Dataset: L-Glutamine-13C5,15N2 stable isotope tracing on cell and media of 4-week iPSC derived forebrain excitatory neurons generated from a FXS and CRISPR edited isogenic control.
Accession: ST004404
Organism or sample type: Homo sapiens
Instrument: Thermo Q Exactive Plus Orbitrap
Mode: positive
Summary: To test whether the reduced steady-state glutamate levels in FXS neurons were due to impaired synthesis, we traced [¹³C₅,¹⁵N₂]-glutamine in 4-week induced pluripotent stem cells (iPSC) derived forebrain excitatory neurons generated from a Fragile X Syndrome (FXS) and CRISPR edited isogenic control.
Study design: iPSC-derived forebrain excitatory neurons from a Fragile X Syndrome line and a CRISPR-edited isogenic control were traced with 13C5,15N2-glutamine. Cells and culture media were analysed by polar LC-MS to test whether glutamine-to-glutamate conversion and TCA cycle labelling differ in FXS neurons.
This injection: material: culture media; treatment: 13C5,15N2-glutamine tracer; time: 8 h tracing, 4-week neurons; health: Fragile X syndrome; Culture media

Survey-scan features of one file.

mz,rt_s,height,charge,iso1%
358.233,736,5.0e4,-,-
122.081,738,1.9e5,-,-
137.107,738,6.7e4,-,-
170.096,738,6.3e4,-,-
137.054,738,5.4e4,-,-
234.134,738,4.9e4,-,-
280.984,738,4.9e4,-,-
195.138,738,4.7e4,-,-
104.107,739,1.0e6,-,-
87.092,739,1.0e6,-,-
165.071,739,6.0e4,-,-
237.164,739,5.8e4,-,-
225.196,739,4.8e4,-,-
139.098,739,4.7e4,-,-
203.184,739,4.0e4,-,-
365.105,740,1.5e5,-,-
284.961,740,6.8e4,-,-
152.107,740,6.5e4,-,-
187.144,740,4.2e4,-,-
388.022,742,1.0e5,-,-
464.018,742,9.9e4,-,-
212.085,742,7.3e4,-,-
108.045,742,6.1e4,-,-
226.180,742,5.3e4,-,-
128.144,742,4.8e4,-,-
84.064,742,4.6e4,-,-
118.087,743,6.1e5,-,-
366.041,743,5.3e5,-,-
303.203,743,1.2e5,-,-
130.106,743,6.2e4,-,-
383.217,743,5.1e4,-,-
136.064,745,1.2e5,-,-
147.107,745,1.0e5,-,-
382.014,745,9.2e4,-,-
247.178,745,8.0e4,-,-
212.106,745,7.1e4,-,-
258.110,745,6.8e4,-,-
709.090,745,5.9e4,-,-
162.113,745,5.3e4,-,-
269.169,745,5.2e4,-,-
114.105,745,4.9e4,-,-
258.061,746,2.8e5,-,-
385.073,746,1.5e5,-,-
327.094,746,1.3e5,-,-
286.310,746,6.5e4,-,-
97.065,746,6.4e4,-,-
290.269,746,6.1e4,-,-
133.086,746,4.4e4,-,-
665.129,748,8.9e5,1,22
191.103,748,7.0e5,1,8
276.071,748,5.8e5,1,14
286.056,748,4.9e5,1,12
194.045,748,3.8e5,-,-
687.111,748,3.1e5,1,27
212.055,748,2.6e5,-,-
130.050,748,1.9e5,-,-
555.147,748,1.8e5,-,-
268.177,748,1.7e5,-,-
244.098,748,1.7e5,-,-
240.050,748,1.4e5,-,-
280.169,748,1.0e5,-,-
148.060,748,7.5e4,-,-
401.050,748,6.6e4,-,-
178.036,748,5.6e4,-,-
166.123,748,4.8e4,-,-
166.050,748,4.6e4,-,-
198.149,748,4.5e4,-,-
179.118,748,4.4e4,-,-
339.103,748,4.4e4,-,-
129.102,749,7.0e5,-,-
468.182,749,5.2e5,1,17
136.106,749,4.0e5,-,-
173.129,749,1.7e5,-,-
257.153,749,8.6e4,-,-
565.168,749,8.2e4,-,-
169.098,749,7.0e4,-,-
442.023,749,7.0e4,-,-
703.081,749,6.4e4,-,-
106.053,749,5.9e4,-,-
220.118,749,5.8e4,-,-
185.165,749,5.0e4,-,-
153.133,751,6.9e5,-,-
89.098,751,1.9e5,-,-
490.151,751,6.8e4,-,-
149.096,751,5.9e4,-,-
172.112,751,5.6e4,-,-
127.062,751,5.5e4,-,-
115.050,751,5.0e4,-,-
239.106,751,4.6e4,-,-
211.108,751,3.9e4,-,-
221.149,752,8.7e4,-,-
148.110,753,1.3e5,-,-
508.003,753,5.2e4,-,-
464.004,753,4.3e4,-,-
368.221,755,5.4e5,1,16
358.200,755,4.7e5,1,13
147.107,755,1.1e5,-,-
310.216,755,7.5e4,-,-
212.087,755,6.7e4,-,-
281.164,755,6.6e4,-,-
286.958,755,5.2e4,-,-
215.158,755,5.0e4,-,-
198.124,756,1.1e5,-,-
210.109,756,6.6e4,-,-
113.060,756,4.7e4,-,-
122.060,756,4.4e4,-,-
143.118,756,4.3e4,-,-
169.094,758,2.3e5,-,-
250.051,758,1.7e5,-,-
233.124,758,1.5e5,-,-
311.035,758,8.7e4,-,-
260.072,758,7.3e4,-,-
251.135,758,7.2e4,-,-
289.053,758,6.4e4,-,-
303.214,758,5.0e4,-,-
142.098,758,4.9e4,-,-
195.138,758,4.7e4,-,-
232.170,758,4.2e4,-,-
96.056,758,3.9e4,-,-
191.077,759,2.6e5,-,-
178.098,759,6.5e4,-,-
159.077,759,5.2e4,-,-
272.186,759,4.4e4,-,-
271.143,761,8.9e4,-,-
209.075,761,8.6e4,-,-
168.069,761,6.7e4,-,-
267.059,761,5.9e4,-,-
265.112,761,5.0e4,-,-
94.046,761,4.8e4,-,-
197.129,762,6.0e4,-,-
105.070,762,4.7e4,-,-
200.128,762,4.6e4,-,-
231.069,764,7.4e4,-,-
129.055,764,5.1e4,-,-
178.086,764,3.6e4,-,-
104.107,765,9.4e5,-,-
89.108,765,5.8e5,-,-
715.059,765,1.7e5,-,-
779.425,765,1.6e5,-,-
300.892,765,7.0e4,-,-
136.064,766,6.8e4,-,-
340.884,766,5.4e4,-,-
158.922,766,5.4e4,-,-
340.268,766,5.3e4,-,-
284.889,766,5.2e4,-,-
183.113,766,4.6e4,-,-
175.109,768,1.7e5,-,-
262.907,768,1.6e5,-,-
301.147,768,6.1e4,-,-
186.961,768,5.8e4,-,-
221.074,768,5.2e4,-,-
300.983,768,5.0e4,-,-
135.117,768,4.8e4,-,-
133.101,768,4.6e4,-,-
714.809,769,2.8e5,-,-
779.791,769,1.7e5,-,-
857.569,769,1.1e5,-,-
857.668,769,8.5e4,-,-
240.142,769,5.5e4,-,-
97.065,769,5.1e4,-,-
714.892,771,1.9e5,-,-
340.259,771,9.8e4,-,-
208.170,771,6.4e4,-,-
152.057,771,5.5e4,-,-
121.076,771,5.0e4,-,-
779.699,772,1.6e5,-,-
779.974,772,1.0e5,-,-
164.107,772,4.8e4,-,-
779.518,774,1.6e5,-,-
188.129,774,6.1e4,-,-
174.149,774,5.1e4,-,-
235.180,774,4.3e4,-,-
205.004,774,4.2e4,-,-
659.824,775,1.1e5,-,-
175.144,775,7.0e4,-,-
177.126,775,5.0e4,-,-
173.165,775,4.7e4,-,-
175.091,775,4.5e4,-,-
175.103,777,1.2e5,-,-
238.115,777,1.1e5,-,-
114.103,777,6.3e4,-,-
182.136,777,5.5e4,-,-
311.269,777,5.1e4,-,-
175.127,778,3.8e5,-,-
714.725,778,3.5e5,-,-
714.642,778,3.4e5,-,-
213.075,778,1.1e5,-,-
175.094,778,5.4e4,-,-
183.102,778,4.5e4,-,-
197.101,780,8.6e5,1,8
219.109,780,4.3e5,-,-
219.083,780,3.3e5,-,-
396.227,780,2.1e5,-,-
714.559,780,2.0e5,-,-
349.231,780,9.6e4,-,-
295.078,780,9.0e4,-,-
339.042,780,6.3e4,-,-
203.184,780,4.8e4,-,-
200.165,780,4.7e4,-,-
386.207,781,6.4e5,1,14
